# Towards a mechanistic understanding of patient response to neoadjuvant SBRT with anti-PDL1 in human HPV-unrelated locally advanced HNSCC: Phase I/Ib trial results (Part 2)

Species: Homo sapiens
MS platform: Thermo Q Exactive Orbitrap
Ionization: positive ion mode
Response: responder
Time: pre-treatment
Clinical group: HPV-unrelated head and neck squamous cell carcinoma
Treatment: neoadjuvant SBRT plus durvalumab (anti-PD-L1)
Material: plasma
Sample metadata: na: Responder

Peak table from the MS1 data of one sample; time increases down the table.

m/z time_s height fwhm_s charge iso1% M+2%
242.011 111 1.4e5 2 - - -
123.117 111 1.3e5 2 - - -
287.033 111 1.2e5 2 - - -
326.032 111 1.2e5 2 - - -
69.069 111 1.2e5 3 - - -
358.258 111 1.1e5 1 - - -
96.081 111 9.5e4 1 - - -
286.035 111 8.9e4 2 - - -
222.170 111 8.8e4 1 - - -
135.080 111 7.4e4 5 - - -
750.452 112 3.6e5 2 1 40 -
205.143 112 1.7e5 1 - - -
185.059 112 1.7e5 2 - - -
391.698 112 1.7e5 2 - - -
785.389 112 1.6e5 1 1 45 -
784.389 112 1.3e5 1 - - -
289.057 112 1.3e5 2 - - -
102.066 112 1.3e5 9 - - -
146.118 112 1.1e5 2 - - -
323.034 112 1.1e5 2 - - -
184.560 112 9.6e4 2 - - -
334.185 112 9.1e4 2 - - -
182.558 112 8.5e4 2 - - -
283.037 112 8.2e4 2 - - -
126.091 112 7.0e4 3 - - -
98.096 112 6.5e4 7 - - -
149.096 112 4.6e4 3 - - -
392.698 112 3.8e5 2 - - -
205.107 112 2.3e5 2 - - -
186.558 112 1.6e5 2 - - -
371.110 112 1.4e5 2 - - -
155.993 112 4.2e4 2 - - -
90.507 112 4.2e5 3 - - -
850.468 112 4.1e5 2 1 33 -
393.198 112 3.7e5 2 2 74 -
209.117 112 3.1e5 3 - - -
328.248 112 2.8e5 1 - - -
89.507 112 1.7e5 3 - - -
227.127 112 1.7e5 2 - - -
199.169 112 1.2e5 3 - - -
